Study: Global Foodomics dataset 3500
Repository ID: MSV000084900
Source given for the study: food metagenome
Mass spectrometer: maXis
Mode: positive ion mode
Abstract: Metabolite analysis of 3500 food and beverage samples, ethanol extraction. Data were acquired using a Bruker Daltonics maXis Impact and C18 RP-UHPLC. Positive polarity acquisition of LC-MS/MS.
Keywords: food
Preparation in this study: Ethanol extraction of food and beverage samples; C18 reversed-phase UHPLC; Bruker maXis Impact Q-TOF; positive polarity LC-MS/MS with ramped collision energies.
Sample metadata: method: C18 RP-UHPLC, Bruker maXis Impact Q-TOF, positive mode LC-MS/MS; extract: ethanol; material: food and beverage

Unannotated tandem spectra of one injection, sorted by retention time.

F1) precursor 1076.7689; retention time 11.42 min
89.0616 / 4 | 133.0882 / 16 | 177.1154 / 8 | 179.1472 / 2 | 195.1273 / 3 | 221.1454 / 3 | 239.1524 / 4 | 245.2283 / 4 | 263.2426 / 9 | 281.2529 / 2 | 283.1794 / 3 | 283.2707 / 4 | 289.2581 / 2 | 307.2686 / 100 | 308.2726 / 20 | 309.2826 / 7 | 327.2060 / 3 | 333.2854 / 2 | 351.2966 / 3 | 439.3412 / 2 | 981.5336 / 3 | 1072.7458 / 5 | 1073.1010 / 5 | 1073.4200 / 5 | 1073.7469 / 4 | 1074.4283 / 2 | 1074.7694 / 4 | 1076.7677 / 18

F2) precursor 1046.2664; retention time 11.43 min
133.0884 / 8 | 161.1349 / 3 | 177.1163 / 5 | 188.1060 / 3 | 195.1299 / 3 | 232.1339 / 3 | 239.1545 / 3 | 245.2313 / 9 | 263.2413 / 14 | 281.2538 / 3 | 283.1779 / 3 | 307.2680 / 93 | 308.2728 / 24 | 309.2838 / 9 | 351.2992 / 3 | 614.4053 / 7 | 614.9058 / 5 | 701.4027 / 3 | 789.4599 / 3 | 921.5389 / 14 | 922.5450 / 7 | 923.5418 / 3 | 1043.0706 / 3 | 1043.4015 / 5 | 1043.7734 / 5 | 1044.0549 / 4 | 1044.7460 / 4 | 1046.2635 / 100

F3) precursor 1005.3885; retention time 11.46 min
89.0622 / 3 | 95.0892 / 3 | 109.1047 / 2 | 133.0875 / 11 | 135.1193 / 3 | 149.1370 / 4 | 151.1509 / 2 | 177.1145 / 5 | 195.1264 / 7 | 239.1498 / 4 | 245.2301 / 5 | 263.2436 / 9 | 283.1790 / 6 | 283.2704 / 2 | 289.2487 / 2 | 307.2679 / 100 | 308.2749 / 21 | 309.2836 / 5 | 327.2103 / 6 | 351.2953 / 5 | 865.6556 / 4 | 909.6733 / 3 | 1001.7250 / 7 | 1002.2404 / 7 | 1002.7417 / 24 | 1003.2451 / 25 | 1003.7453 / 27 | 1005.3796 / 22

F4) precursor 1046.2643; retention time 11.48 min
133.0894 / 6 | 144.0809 / 3 | 166.0933 / 2 | 177.1171 / 6 | 195.1284 / 3 | 210.1213 / 4 | 245.2320 / 7 | 263.2403 / 7 | 289.2564 / 3 | 307.2675 / 82 | 308.2709 / 20 | 309.2839 / 4 | 614.4041 / 7 | 614.9053 / 6 | 615.4078 / 3 | 625.4019 / 3 | 657.3809 / 2 | 745.4308 / 3 | 789.4586 / 3 | 906.1353 / 3 | 921.5399 / 15 | 922.5455 / 7 | 923.5405 / 3 | 965.5630 / 2 | 1043.7814 / 4 | 1044.0746 / 2 | 1044.3008 / 3 | 1046.2650 / 100

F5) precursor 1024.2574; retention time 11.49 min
89.0623 / 4 | 95.0907 / 4 | 133.0898 / 11 | 163.1511 / 4 | 177.1183 / 3 | 179.1797 / 3 | 195.1264 / 5 | 221.1428 / 3 | 239.1520 / 5 | 245.2298 / 6 | 263.2433 / 13 | 264.2456 / 3 | 283.1773 / 5 | 307.2684 / 100 | 308.2730 / 24 | 309.2758 / 4 | 311.3046 / 4 | 327.2061 / 3 | 351.2919 / 3 | 877.5110 / 7 | 878.5118 / 3 | 1020.0525 / 10 | 1020.3896 / 18 | 1020.7239 / 18 | 1021.0563 / 10 | 1021.4008 / 6 | 1022.7332 / 6 | 1024.2529 / 43

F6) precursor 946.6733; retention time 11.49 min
109.1066 / 4 | 121.1039 / 4 | 133.0894 / 8 | 147.1190 / 5 | 151.0970 / 4 | 165.0941 / 30 | 166.0961 / 5 | 177.1149 / 5 | 195.1242 / 9 | 239.1529 / 4 | 245.2314 / 7 | 263.2430 / 18 | 264.2432 / 3 | 265.2558 / 3 | 283.1793 / 4 | 307.2686 / 100 | 308.2712 / 20 | 309.2798 / 7 | 429.3855 / 4 | 516.4513 / 57 | 517.4533 / 30 | 541.3784 / 4 | 577.5322 / 5 | 585.4046 / 5 | 821.6219 / 6 | 865.6543 / 6 | 944.8237 / 15 | 946.6749 / 31

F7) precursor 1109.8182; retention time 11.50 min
133.0882 / 18 | 144.0811 / 7 | 166.0916 / 7 | 177.1153 / 11 | 179.1447 / 4 | 239.1508 / 4 | 245.2306 / 8 | 263.2422 / 14 | 264.2461 / 5 | 281.2549 / 4 | 283.1790 / 4 | 289.2592 / 4 | 307.2679 / 100 | 308.2707 / 19 | 309.2845 / 10 | 614.4144 / 5 | 680.4468 / 7 | 680.9544 / 5 | 1053.5720 / 4 | 1053.6270 / 7 | 1054.6334 / 6 | 1106.3063 / 5 | 1106.8370 / 7 | 1107.3153 / 6 | 1107.7817 / 9 | 1108.1051 / 13 | 1108.3102 / 5 | 1109.8159 / 7

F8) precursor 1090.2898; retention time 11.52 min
133.0881 / 6 | 144.0798 / 4 | 166.0936 / 6 | 177.1164 / 4 | 188.1067 / 3 | 210.1189 / 3 | 232.1349 / 3 | 245.2310 / 5 | 263.2419 / 9 | 264.2461 / 3 | 281.2527 / 3 | 307.2686 / 67 | 308.2737 / 13 | 309.2825 / 3 | 351.2984 / 2 | 658.4294 / 4 | 658.9335 / 5 | 659.4339 / 2 | 833.4877 / 2 | 877.5191 / 2 | 1009.5922 / 12 | 1010.6008 / 6 | 1011.6038 / 2 | 1087.3108 / 3 | 1087.4304 / 3 | 1087.8113 / 4 | 1088.3210 / 4 | 1090.2927 / 100

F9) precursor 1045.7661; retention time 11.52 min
133.0887 / 11 | 144.0787 / 3 | 161.1361 / 3 | 166.0932 / 5 | 177.1156 / 4 | 188.1079 / 3 | 239.1528 / 5 | 245.2314 / 7 | 263.2416 / 15 | 264.2467 / 3 | 281.2519 / 4 | 283.1775 / 3 | 307.2688 / 94 | 308.2723 / 18 | 309.2775 / 5 | 363.2509 / 3 | 614.4019 / 13 | 614.9099 / 6 | 615.4086 / 3 | 625.3912 / 3 | 625.8997 / 4 | 745.4331 / 4 | 765.5162 / 3 | 921.5428 / 18 | 922.5472 / 9 | 923.5441 / 4 | 1043.7446 / 5 | 1045.7656 / 100

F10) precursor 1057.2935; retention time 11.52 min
89.0626 / 3 | 109.1059 / 3 | 133.0889 / 16 | 151.1177 / 3 | 161.1368 / 3 | 163.1492 / 3 | 177.1169 / 10 | 195.1300 / 5 | 239.1553 / 3 | 245.2312 / 10 | 246.2333 / 3 | 263.2404 / 13 | 283.1820 / 5 | 307.2694 / 100 | 308.2718 / 25 | 309.2812 / 7 | 351.2995 / 3 | 395.3169 / 3 | 965.5740 / 6 | 966.5776 / 3 | 1053.7485 / 12 | 1054.0709 / 3 | 1054.2531 / 11 | 1054.3837 / 4 | 1054.7543 / 15 | 1055.2555 / 8 | 1055.7683 / 14 | 1057.2889 / 4

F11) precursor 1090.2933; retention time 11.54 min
89.0614 / 3 | 133.0891 / 6 | 144.0778 / 2 | 149.1341 / 2 | 166.0935 / 5 | 177.1160 / 3 | 188.1065 / 5 | 210.1202 / 2 | 245.2299 / 6 | 254.1462 / 2 | 263.2419 / 11 | 281.2523 / 2 | 307.2695 / 59 | 308.2730 / 15 | 309.2812 / 4 | 319.2241 / 3 | 341.2360 / 3 | 351.2957 / 2 | 658.4310 / 7 | 658.9282 / 4 | 1009.5874 / 12 | 1010.6038 / 5 | 1011.5948 / 2 | 1087.3206 / 2 | 1087.4309 / 3 | 1087.8015 / 5 | 1088.3162 / 3 | 1090.2925 / 100

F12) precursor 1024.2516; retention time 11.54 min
89.0612 / 5 | 133.0883 / 10 | 165.1300 / 3 | 177.1143 / 7 | 195.1287 / 3 | 239.1505 / 5 | 245.2312 / 9 | 246.2317 / 3 | 263.2415 / 12 | 281.2480 / 3 | 283.1797 / 4 | 283.2674 / 3 | 289.2565 / 3 | 307.2696 / 100 | 308.2719 / 26 | 309.2871 / 4 | 311.3041 / 3 | 592.3873 / 3 | 592.8951 / 4 | 877.5197 / 7 | 878.5106 / 3 | 1019.7300 / 3 | 1020.0518 / 13 | 1020.3860 / 17 | 1020.7225 / 21 | 1021.0590 / 11 | 1021.3896 / 6 | 1024.2538 / 54

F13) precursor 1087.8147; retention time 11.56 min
89.0619 / 9 | 133.0884 / 15 | 144.0791 / 9 | 166.0928 / 6 | 177.1152 / 12 | 188.1075 / 6 | 195.1255 / 3 | 232.1315 / 5 | 245.2297 / 9 | 263.2410 / 16 | 264.2437 / 3 | 289.2560 / 4 | 307.2687 / 100 | 308.2704 / 22 | 309.2810 / 6 | 341.2357 / 5 | 351.2999 / 5 | 658.4304 / 8 | 658.9364 / 6 | 669.4180 / 3 | 669.9292 / 3 | 701.4030 / 4 | 745.4316 / 3 | 789.4560 / 4 | 1009.5975 / 17 | 1010.6027 / 10 | 1011.6044 / 3 | 1087.8208 / 4

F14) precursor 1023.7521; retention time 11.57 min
89.0625 / 6 | 133.0872 / 12 | 135.1207 / 3 | 144.0789 / 3 | 166.0923 / 3 | 177.1138 / 8 | 239.1520 / 3 | 245.2321 / 8 | 263.2427 / 15 | 281.2517 / 4 | 283.1802 / 6 | 307.2687 / 100 | 308.2717 / 29 | 309.2858 / 7 | 311.2980 / 4 | 592.3973 / 3 | 603.3818 / 4 | 701.4008 / 3 | 877.5114 / 12 | 878.5176 / 7 | 884.1360 / 3 | 1019.7202 / 8 | 1020.0512 / 24 | 1020.3822 / 21 | 1020.7214 / 26 | 1021.0651 / 12 | 1021.3991 / 4 | 1023.7468 / 54

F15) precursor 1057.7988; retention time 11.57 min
89.0639 / 4 | 133.0893 / 15 | 177.1150 / 8 | 193.1609 / 3 | 195.1279 / 3 | 221.1459 / 2 | 239.1551 / 4 | 245.2328 / 6 | 263.2444 / 9 | 264.2478 / 2 | 281.2574 / 2 | 283.1785 / 4 | 289.2581 / 3 | 307.2693 / 100 | 308.2718 / 19 | 309.2811 / 6 | 341.2352 / 2 | 351.2942 / 3 | 965.5602 / 6 | 966.5604 / 3 | 1053.7474 / 5 | 1054.2520 / 11 | 1054.7509 / 10 | 1055.0751 / 3 | 1055.2629 / 7 | 1055.7626 / 11 | 1056.2731 / 12 | 1057.7831 / 3

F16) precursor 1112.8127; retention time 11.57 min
121.1029 / 4 | 133.0890 / 8 | 149.1348 / 3 | 166.0941 / 4 | 177.1167 / 9 | 188.1069 / 6 | 245.2323 / 4 | 263.2414 / 16 | 264.2449 / 7 | 283.1795 / 4 | 283.2680 / 4 | 307.2686 / 100 | 308.2717 / 19 | 309.2842 / 15 | 680.4528 / 6 | 680.9411 / 6 | 921.5457 / 4 | 1053.6174 / 6 | 1054.6156 / 6 | 1108.4240 / 5 | 1108.7650 / 5 | 1108.8223 / 4 | 1109.1221 / 6 | 1109.3177 / 4 | 1109.4656 / 3 | 1110.3030 / 5 | 1110.8093 / 5 | 1112.8075 / 81

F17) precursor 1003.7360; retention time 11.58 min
89.0619 / 4 | 95.0893 / 3 | 133.0881 / 13 | 135.1192 / 3 | 163.1510 / 3 | 165.0962 / 3 | 175.1535 / 3 | 177.1134 / 6 | 195.1269 / 7 | 239.1526 / 5 | 245.2320 / 5 | 263.2405 / 9 | 264.2492 / 3 | 283.1813 / 4 | 307.2686 / 100 | 308.2701 / 21 | 309.2804 / 9 | 310.2784 / 4 | 311.2987 / 6 | 327.2058 / 4 | 865.6575 / 4 | 866.6526 / 3 | 909.6719 / 3 | 999.7144 / 3 | 1000.7168 / 3 | 1001.7375 / 13 | 1002.2332 / 14 | 1003.7507 / 22

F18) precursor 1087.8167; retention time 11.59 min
89.0623 / 6 | 111.1187 / 3 | 133.0881 / 14 | 144.0798 / 5 | 161.1342 / 3 | 166.0929 / 7 | 177.1154 / 6 | 188.1076 / 5 | 210.1216 / 5 | 232.1326 / 5 | 245.2292 / 7 | 263.2415 / 15 | 264.2440 / 4 | 307.2683 / 100 | 308.2730 / 22 | 309.2794 / 7 | 341.2399 / 3 | 351.2964 / 4 | 657.3751 / 3 | 658.4308 / 8 | 658.9351 / 3 | 669.4210 / 4 | 669.9214 / 4 | 789.4691 / 3 | 1009.5986 / 16 | 1010.5977 / 9 | 1011.6020 / 4 | 1087.8090 / 7

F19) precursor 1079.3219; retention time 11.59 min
89.0633 / 3 | 133.0883 / 14 | 137.1331 / 2 | 163.1488 / 2 | 166.0963 / 3 | 175.0979 / 2 | 177.1132 / 11 | 179.1474 / 2 | 179.1838 / 2 | 193.1642 / 2 | 195.1272 / 2 | 210.1228 / 3 | 239.1629 / 3 | 245.2305 / 6 | 263.2426 / 7 | 283.1770 / 3 | 307.2693 / 100 | 308.2718 / 23 | 309.2846 / 5 | 351.2958 / 3 | 877.5104 / 2 | 1009.6017 / 3 | 1075.7644 / 24 | 1076.2672 / 32 | 1076.7732 / 31 | 1077.2677 / 19 | 1077.7833 / 17 | 1079.3093 / 6

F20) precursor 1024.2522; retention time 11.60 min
89.0631 / 5 | 121.1027 / 3 | 133.0904 / 9 | 166.0931 / 5 | 177.1162 / 9 | 195.1176 / 3 | 239.1519 / 8 | 245.2319 / 8 | 263.2410 / 16 | 281.2531 / 3 | 283.1818 / 7 | 307.2681 / 100 | 308.2719 / 23 | 309.2788 / 7 | 311.2942 / 4 | 351.2947 / 5 | 592.8855 / 3 | 877.5174 / 12 | 878.5216 / 5 | 883.6348 / 3 | 884.6321 / 3 | 1020.0479 / 10 | 1020.3868 / 18 | 1020.7283 / 21 | 1021.0586 / 6 | 1021.4020 / 4 | 1022.7495 / 4 | 1024.2516 / 75

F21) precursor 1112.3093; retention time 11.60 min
89.0612 / 4 | 133.0895 / 13 | 144.0809 / 6 | 166.0929 / 7 | 177.1150 / 6 | 195.1247 / 5 | 210.1219 / 5 | 232.1367 / 5 | 245.2325 / 10 | 263.2434 / 9 | 289.2577 / 5 | 307.2693 / 100 | 308.2704 / 22 | 309.2863 / 11 | 351.2955 / 5 | 363.2547 / 4 | 680.9468 / 5 | 921.5387 / 4 | 1053.6249 / 9 | 1054.6211 / 5 | 1108.0986 / 6 | 1108.4338 / 6 | 1108.7758 / 14 | 1109.1062 / 7 | 1109.3141 / 7 | 1109.8070 / 6 | 1110.3208 / 5 | 1112.3085 / 98

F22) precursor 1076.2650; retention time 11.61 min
89.0620 / 7 | 133.0892 / 12 | 147.1193 / 4 | 165.1273 / 3 | 177.1154 / 13 | 239.1515 / 6 | 245.2340 / 8 | 263.2409 / 11 | 264.2470 / 4 | 283.1799 / 6 | 289.2588 / 4 | 307.2689 / 100 | 308.2722 / 20 | 309.2857 / 9 | 327.2074 / 4 | 328.2346 / 3 | 333.2850 / 4 | 351.2980 / 7 | 877.5027 / 3 | 958.0917 / 3 | 1009.6024 / 3 | 1072.7595 / 8 | 1073.0974 / 7 | 1073.4282 / 6 | 1073.7716 / 3 | 1074.2805 / 3 | 1074.4082 / 3 | 1076.2672 / 30

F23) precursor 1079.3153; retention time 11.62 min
89.0620 / 4 | 109.1026 / 4 | 123.1165 / 2 | 133.0887 / 14 | 144.0784 / 4 | 151.1029 / 2 | 163.1528 / 3 | 177.1160 / 7 | 195.1248 / 4 | 245.2308 / 8 | 263.2435 / 10 | 281.2523 / 2 | 283.1764 / 2 | 289.2614 / 2 | 307.2705 / 100 | 308.2728 / 21 | 309.2830 / 8 | 310.2881 / 2 | 333.2844 / 5 | 351.2954 / 2 | 395.3316 / 2 | 1009.5927 / 3 | 1075.7687 / 27 | 1076.2679 / 28 | 1076.7720 / 24 | 1077.2711 / 16 | 1077.7845 / 17 | 1079.3000 / 6

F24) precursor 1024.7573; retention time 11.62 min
89.0636 / 5 | 133.0894 / 14 | 177.1153 / 5 | 188.1073 / 4 | 239.1546 / 6 | 245.2320 / 8 | 263.2433 / 14 | 264.2466 / 5 | 283.1783 / 5 | 307.2702 / 100 | 308.2735 / 23 | 309.2826 / 6 | 310.2875 / 4 | 333.2950 / 3 | 592.3909 / 5 | 603.8900 / 4 | 657.3760 / 4 | 701.4059 / 3 | 743.5157 / 4 | 744.0184 / 4 | 877.5165 / 13 | 878.5356 / 7 | 1020.7274 / 10 | 1021.0592 / 7 | 1021.3959 / 6 | 1022.7383 / 4 | 1023.2493 / 4 | 1024.7540 / 67

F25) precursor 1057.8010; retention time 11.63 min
89.0630 / 5 | 95.0887 / 4 | 109.1035 / 3 | 123.1198 / 4 | 133.0887 / 9 | 161.1357 / 4 | 166.0941 / 3 | 177.1158 / 9 | 239.1555 / 3 | 245.2337 / 8 | 263.2417 / 8 | 281.2527 / 3 | 283.1764 / 3 | 289.2635 / 5 | 307.2689 / 100 | 308.2714 / 19 | 309.2845 / 6 | 333.2828 / 4 | 351.2976 / 4 | 965.5685 / 4 | 1053.7521 / 6 | 1054.2509 / 17 | 1054.7587 / 12 | 1055.2563 / 10 | 1055.3776 / 3 | 1055.7716 / 15 | 1056.2797 / 14 | 1057.8121 / 3

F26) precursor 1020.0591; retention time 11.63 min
89.0629 / 3 | 111.1203 / 3 | 123.1214 / 3 | 133.0893 / 17 | 177.1158 / 3 | 179.1439 / 3 | 239.1530 / 7 | 245.2324 / 9 | 263.2410 / 13 | 264.2459 / 3 | 283.1812 / 4 | 307.2683 / 100 | 308.2726 / 25 | 309.2830 / 7 | 311.3007 / 4 | 351.2953 / 5 | 592.3918 / 8 | 592.8923 / 3 | 657.3726 / 3 | 821.6277 / 3 | 865.6606 / 3 | 866.6558 / 3 | 877.5124 / 14 | 878.5090 / 4 | 921.5395 / 4 | 1016.7603 / 3 | 1017.2616 / 4 | 1020.0571 / 26

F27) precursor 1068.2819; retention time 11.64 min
133.0885 / 6 | 144.0788 / 3 | 166.0948 / 4 | 177.1153 / 4 | 188.1051 / 2 | 193.1635 / 2 | 210.1200 / 4 | 232.1323 / 2 | 245.2312 / 6 | 263.2419 / 8 | 264.2452 / 3 | 281.2520 / 3 | 307.2693 / 50 | 308.2722 / 12 | 309.2800 / 3 | 636.4178 / 7 | 636.9203 / 4 | 647.4101 / 3 | 787.5295 / 3 | 965.5673 / 15 | 966.5734 / 7 | 1064.0850 / 2 | 1064.4167 / 2 | 1064.7458 / 2 | 1065.2992 / 2 | 1065.7990 / 3 | 1066.2964 / 3 | 1068.2795 / 100

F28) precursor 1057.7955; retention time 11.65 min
89.0610 / 3 | 95.0896 / 3 | 123.1197 / 4 | 133.0890 / 17 | 144.0804 / 3 | 166.0929 / 3 | 177.1171 / 6 | 179.1467 / 4 | 221.1432 / 5 | 245.2292 / 6 | 263.2429 / 15 | 283.1824 / 5 | 307.2694 / 100 | 308.2737 / 20 | 309.2834 / 6 | 327.2082 / 4 | 333.2829 / 4 | 351.2997 / 6 | 633.9394 / 4 | 636.9257 / 4 | 965.5641 / 6 | 966.5695 / 4 | 1053.7488 / 9 | 1054.2605 / 19 | 1054.7479 / 16 | 1055.2568 / 11 | 1055.7732 / 20 | 1056.2817 / 16

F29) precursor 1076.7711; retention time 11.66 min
89.0622 / 7 | 111.1218 / 3 | 133.0880 / 23 | 147.1194 / 4 | 149.1355 / 3 | 166.0934 / 4 | 177.1154 / 11 | 178.1176 / 3 | 195.1260 / 8 | 221.1398 / 4 | 239.1524 / 4 | 245.2309 / 13 | 263.2427 / 13 | 264.2479 / 3 | 307.2695 / 100 | 308.2717 / 19 | 309.2846 / 8 | 333.2784 / 3 | 852.5307 / 3 | 877.5107 / 4 | 981.5349 / 5 | 1072.7472 / 7 | 1073.0874 / 9 | 1073.4330 / 9 | 1073.7639 / 7 | 1074.1089 / 4 | 1074.7638 / 3 | 1076.7686 / 28

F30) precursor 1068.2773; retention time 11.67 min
89.0621 / 3 | 133.0888 / 4 | 144.0811 / 3 | 166.0930 / 5 | 177.1152 / 2 | 188.1057 / 3 | 210.1227 / 2 | 245.2309 / 4 | 263.2420 / 7 | 307.2686 / 50 | 308.2727 / 10 | 309.2803 / 3 | 636.4174 / 6 | 636.9200 / 5 | 647.4108 / 4 | 647.9114 / 3 | 787.5317 / 2 | 833.4910 / 2 | 965.5682 / 12 | 966.5714 / 5 | 967.5711 / 2 | 1009.6013 / 2 | 1064.0808 / 2 | 1064.4150 / 3 | 1064.7529 / 2 | 1065.8025 / 4 | 1066.2915 / 3 | 1068.2777 / 100

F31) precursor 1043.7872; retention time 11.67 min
89.0625 / 3 | 109.1035 / 2 | 133.0877 / 12 | 144.0798 / 3 | 147.1195 / 2 | 166.0943 / 6 | 177.1165 / 7 | 188.1042 / 3 | 195.1270 / 3 | 210.1216 / 3 | 245.2307 / 7 | 263.2422 / 13 | 264.2461 / 3 | 281.2519 / 4 | 283.1837 / 2 | 307.2686 / 100 | 308.2725 / 20 | 309.2789 / 6 | 351.2948 / 4 | 363.2504 / 2 | 614.4043 / 7 | 614.9108 / 7 | 625.4051 / 3 | 701.4085 / 2 | 745.4313 / 3 | 765.5193 / 3 | 921.5438 / 18 | 922.5460 / 10

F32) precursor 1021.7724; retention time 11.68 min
89.0626 / 4 | 133.0902 / 11 | 144.0786 / 3 | 166.0949 / 5 | 177.1167 / 9 | 188.1075 / 3 | 195.1271 / 4 | 210.1180 / 4 | 239.1518 / 7 | 245.2304 / 10 | 263.2418 / 10 | 264.2424 / 3 | 283.1808 / 4 | 289.2558 / 4 | 307.2685 / 100 | 308.2711 / 27 | 309.2822 / 6 | 325.2859 / 3 | 333.2910 / 3 | 351.2955 / 3 | 592.3900 / 4 | 603.3871 / 4 | 877.5134 / 12 | 878.5238 / 5 | 884.6276 / 3 | 921.5480 / 3 | 1019.7092 / 10 | 1020.0555 / 21

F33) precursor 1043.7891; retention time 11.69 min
89.0630 / 4 | 111.1189 / 3 | 133.0888 / 9 | 144.0800 / 4 | 149.1363 / 3 | 166.0934 / 4 | 177.1151 / 6 | 188.1060 / 4 | 210.1205 / 4 | 245.2325 / 7 | 263.2413 / 16 | 264.2442 / 3 | 281.2537 / 3 | 289.2558 / 3 | 307.2690 / 100 | 308.2735 / 19 | 309.2785 / 3 | 363.2548 / 3 | 614.4072 / 9 | 614.9064 / 8 | 625.3992 / 5 | 625.9036 / 3 | 701.4034 / 3 | 745.4307 / 3 | 765.5144 / 3 | 789.4668 / 3 | 921.5389 / 21 | 922.5455 / 10

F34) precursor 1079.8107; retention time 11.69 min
89.0598 / 3 | 123.1181 / 3 | 133.0896 / 13 | 151.1493 / 3 | 177.1157 / 6 | 195.1304 / 3 | 221.1465 / 3 | 239.1578 / 5 | 245.2305 / 7 | 263.2417 / 10 | 283.1836 / 4 | 289.2592 / 3 | 307.2690 / 100 | 308.2723 / 22 | 309.2814 / 7 | 327.2069 / 3 | 333.2910 / 3 | 351.2923 / 4 | 395.3272 / 3 | 439.3511 / 3 | 1009.5743 / 4 | 1075.7550 / 11 | 1076.2666 / 34 | 1076.7701 / 27 | 1077.2782 / 17 | 1077.7852 / 20 | 1078.2772 / 15 | 1079.8082 / 5

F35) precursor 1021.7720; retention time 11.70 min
123.1183 / 3 | 133.0861 / 13 | 144.0779 / 3 | 165.1320 / 3 | 166.0906 / 3 | 177.1168 / 9 | 195.1207 / 4 | 221.1443 / 3 | 232.1310 / 3 | 239.1514 / 4 | 245.2314 / 6 | 263.2430 / 17 | 283.1829 / 4 | 307.2698 / 100 | 308.2728 / 31 | 309.2780 / 6 | 561.5057 / 4 | 583.4849 / 3 | 592.3906 / 6 | 592.8998 / 3 | 593.3969 / 3 | 743.5048 / 5 | 745.4334 / 3 | 865.6542 / 3 | 877.5197 / 13 | 878.5248 / 7 | 1019.7253 / 14 | 1020.0558 / 18

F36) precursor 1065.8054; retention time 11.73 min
89.0617 / 5 | 133.0887 / 13 | 144.0803 / 9 | 166.0949 / 8 | 177.1163 / 6 | 188.1075 / 5 | 195.1281 / 3 | 210.1211 / 4 | 245.2314 / 11 | 263.2414 / 16 | 307.2695 / 100 | 308.2734 / 27 | 309.2837 / 7 | 341.2349 / 4 | 351.2959 / 3 | 636.4171 / 12 | 636.9216 / 7 | 637.4255 / 4 | 647.4083 / 8 | 647.9078 / 5 | 787.5283 / 5 | 789.4601 / 5 | 833.4800 / 3 | 965.5692 / 23 | 966.5674 / 11 | 967.5757 / 3 | 1064.0800 / 7 | 1065.8135 / 5

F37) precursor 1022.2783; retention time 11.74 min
95.0889 / 4 | 97.1035 / 3 | 133.0889 / 13 | 177.1149 / 5 | 188.1062 / 3 | 239.1522 / 3 | 245.2316 / 6 | 246.2342 / 3 | 263.2433 / 17 | 283.1800 / 4 | 307.2231 / 4 | 307.2691 / 100 | 308.2738 / 25 | 309.2776 / 4 | 592.3949 / 7 | 592.8954 / 3 | 603.3818 / 4 | 744.0006 / 3 | 875.5916 / 3 | 877.5161 / 15 | 878.5204 / 8 | 879.5167 / 4 | 921.5458 / 3 | 1018.7484 / 4 | 1019.7198 / 11 | 1020.0604 / 20 | 1020.3916 / 24 | 1020.7278 / 9

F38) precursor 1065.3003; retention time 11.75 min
89.0623 / 4 | 133.0875 / 6 | 144.0800 / 5 | 166.0929 / 6 | 177.1150 / 7 | 188.1065 / 5 | 210.1198 / 3 | 232.1353 / 5 | 245.2314 / 8 | 254.1472 / 3 | 263.2422 / 18 | 281.2509 / 4 | 307.2694 / 100 | 308.2738 / 23 | 309.2795 / 6 | 341.2421 / 4 | 363.2514 / 3 | 636.4214 / 9 | 636.9200 / 9 | 647.4105 / 7 | 701.4075 / 4 | 787.5369 / 5 | 789.4645 / 4 | 927.6553 / 3 | 965.5686 / 25 | 966.5690 / 8 | 967.5705 / 5 | 1065.2980 / 6

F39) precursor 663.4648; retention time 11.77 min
383.1492 / 4 | 439.2126 / 36 | 440.2086 / 6 | 495.2761 / 100 | 496.2402 / 6 | 496.2816 / 42 | 551.3403 / 86 | 552.3434 / 30 | 553.3482 / 10 | 607.4050 / 44 | 608.4054 / 17 | 609.4160 / 5 | 663.4648 / 18

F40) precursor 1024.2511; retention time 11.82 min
133.0878 / 7 | 144.0812 / 3 | 166.0948 / 4 | 177.1117 / 3 | 195.1280 / 3 | 210.1183 / 4 | 245.2319 / 6 | 263.2406 / 11 | 307.2699 / 75 | 308.2734 / 19 | 309.2831 / 4 | 351.2981 / 3 | 437.2430 / 3 | 592.3933 / 6 | 592.9009 / 4 | 593.4033 / 3 | 603.3876 / 4 | 603.8933 / 3 | 877.5170 / 16 | 878.5258 / 6 | 883.6213 / 2 | 884.1318 / 3 | 1020.0618 / 5 | 1020.3896 / 7 | 1020.7336 / 10 | 1021.0490 / 4 | 1022.7320 / 3 | 1024.2546 / 100

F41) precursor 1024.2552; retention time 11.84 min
89.0625 / 2 | 133.0889 / 6 | 144.0810 / 2 | 166.0942 / 3 | 177.1156 / 3 | 239.1539 / 3 | 245.2324 / 6 | 263.2432 / 10 | 264.2511 / 2 | 281.2564 / 2 | 307.2697 / 65 | 308.2716 / 11 | 309.2770 / 4 | 592.3969 / 5 | 592.8899 / 4 | 603.3883 / 4 | 603.8817 / 3 | 743.5092 / 4 | 877.5142 / 13 | 878.5240 / 8 | 883.6261 / 2 | 884.1317 / 2 | 921.5344 / 3 | 1020.0565 / 4 | 1020.3900 / 8 | 1020.7262 / 9 | 1021.0623 / 4 | 1024.2539 / 100

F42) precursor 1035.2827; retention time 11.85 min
89.0618 / 6 | 109.1047 / 4 | 133.0900 / 16 | 135.1206 / 5 | 147.1211 / 3 | 177.1155 / 4 | 195.1266 / 3 | 239.1533 / 6 | 243.2177 / 3 | 245.2325 / 7 | 263.2426 / 11 | 276.1669 / 3 | 283.1822 / 3 | 289.2556 / 3 | 307.2704 / 100 | 308.2755 / 22 | 309.2853 / 5 | 333.2823 / 3 | 351.2954 / 6 | 921.5454 / 10 | 922.5381 / 3 | 963.6114 / 3 | 1031.7388 / 6 | 1032.2375 / 10 | 1032.7546 / 9 | 1033.2645 / 10 | 1033.7499 / 9 | 1035.2747 / 5

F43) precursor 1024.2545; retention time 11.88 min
133.0894 / 5 | 166.0948 / 3 | 177.1155 / 3 | 179.1468 / 2 | 188.1092 / 3 | 232.1355 / 2 | 239.1578 / 2 | 245.2303 / 5 | 254.1469 / 2 | 263.2436 / 10 | 307.2688 / 61 | 308.2736 / 16 | 309.2820 / 3 | 592.3953 / 5 | 592.8914 / 4 | 603.3803 / 5 | 743.5019 / 3 | 743.9988 / 3 | 745.4288 / 2 | 877.5170 / 15 | 878.5212 / 7 | 884.1304 / 3 | 921.5436 / 3 | 1020.0577 / 3 | 1020.3867 / 4 | 1020.7297 / 5 | 1021.0541 / 3 | 1024.2545 / 100

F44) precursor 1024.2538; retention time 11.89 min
89.0621 / 3 | 133.0885 / 7 | 144.0803 / 4 | 161.1393 / 3 | 166.0937 / 3 | 188.1076 / 3 | 245.2306 / 8 | 263.2436 / 11 | 264.2484 / 3 | 307.2688 / 71 | 308.2741 / 21 | 309.2821 / 4 | 592.3929 / 6 | 592.8976 / 4 | 603.3851 / 6 | 603.8884 / 3 | 657.3834 / 3 | 743.5040 / 4 | 877.5152 / 15 | 878.5150 / 7 | 883.6371 / 3 | 921.5438 / 4 | 1020.0578 / 4 | 1020.3977 / 7 | 1020.7302 / 4 | 1021.0543 / 4 | 1022.7495 / 3 | 1024.2524 / 100

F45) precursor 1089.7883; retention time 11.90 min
111.0806 / 3 | 133.0880 / 10 | 144.0799 / 3 | 166.0949 / 6 | 177.1158 / 6 | 188.1059 / 5 | 239.1538 / 6 | 245.2301 / 6 | 263.2425 / 19 | 307.2701 / 100 | 308.2727 / 24 | 309.2842 / 9 | 310.2886 / 6 | 333.2867 / 4 | 351.2997 / 5 | 658.9340 / 3 | 669.9291 / 3 | 810.0576 / 3 | 877.5185 / 8 | 965.5937 / 4 | 1009.5875 / 7 | 1010.5986 / 4 | 1086.3005 / 3 | 1086.7953 / 3 | 1087.4281 / 4 | 1087.8033 / 6 | 1088.0969 / 4 | 1089.7900 / 97

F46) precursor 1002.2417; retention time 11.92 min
89.0645 / 5 | 95.0897 / 4 | 97.1029 / 4 | 133.0892 / 14 | 177.1140 / 6 | 239.1532 / 5 | 245.2344 / 8 | 263.2414 / 11 | 283.1844 / 5 | 307.2699 / 100 | 308.2722 / 30 | 309.2802 / 10 | 311.2995 / 5 | 570.3797 / 4 | 581.3574 / 4 | 585.4126 / 3 | 629.4360 / 4 | 717.4711 / 4 | 772.4791 / 3 | 833.4894 / 16 | 834.5027 / 6 | 865.6665 / 3 | 877.5226 / 4 | 999.3759 / 4 | 999.6982 / 6 | 1000.0513 / 5 | 1002.2402 / 75

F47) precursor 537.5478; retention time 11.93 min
254.2873 / 5 | 281.3016 / 18 | 282.2850 / 100 | 283.2895 / 17 | 299.3142 / 22 | 537.5524 / 5

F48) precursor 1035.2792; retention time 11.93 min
89.0631 / 4 | 133.0890 / 16 | 137.1352 / 4 | 149.1342 / 4 | 166.0954 / 4 | 177.1159 / 8 | 239.1577 / 5 | 245.2314 / 6 | 246.2391 / 6 | 263.2419 / 12 | 307.2689 / 100 | 308.2716 / 22 | 309.2882 / 10 | 351.2966 / 4 | 395.3191 / 4 | 439.3463 / 3 | 745.4320 / 3 | 916.5692 / 3 | 921.5403 / 6 | 922.5515 / 5 | 964.6481 / 3 | 1031.7395 / 19 | 1032.2485 / 13 | 1032.7528 / 12 | 1033.2513 / 7 | 1033.7634 / 12 | 1035.2697 / 3

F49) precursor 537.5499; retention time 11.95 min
281.3023 / 14 | 282.2857 / 100 | 283.2882 / 15 | 299.3088 / 15 | 300.3168 / 4 | 537.5538 / 3

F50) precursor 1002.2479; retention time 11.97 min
89.0617 / 7 | 109.1060 / 6 | 133.0883 / 13 | 149.1332 / 5 | 166.1029 / 5 | 177.1186 / 8 | 195.1282 / 5 | 239.1494 / 5 | 245.2322 / 9 | 263.2442 / 17 | 264.2465 / 6 | 283.1780 / 5 | 289.2590 / 5 | 307.2690 / 79 | 308.2751 / 33 | 309.2844 / 11 | 570.3730 / 9 | 581.3683 / 6 | 583.4834 / 5 | 721.5025 / 6 | 833.4867 / 7 | 834.4978 / 9 | 999.3314 / 5 | 999.7065 / 5 | 1000.3893 / 5 | 1002.2406 / 100

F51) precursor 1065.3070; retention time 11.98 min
109.1033 / 3 | 111.1173 / 5 | 133.0886 / 15 | 135.1188 / 3 | 144.0804 / 5 | 151.1135 / 4 | 163.1530 / 4 | 166.0961 / 12 | 177.1153 / 7 | 188.1079 / 8 | 245.2321 / 11 | 263.2432 / 23 | 307.2707 / 100 | 308.2738 / 25 | 309.2775 / 7 | 333.2863 / 4 | 636.4191 / 7 | 636.9247 / 10 | 637.4240 / 6 | 647.4193 / 6 | 647.9138 / 4 | 701.4160 / 4 | 787.5303 / 6 | 928.6675 / 5 | 965.5706 / 27 | 966.5761 / 7 | 1063.7542 / 5 | 1065.3092 / 5
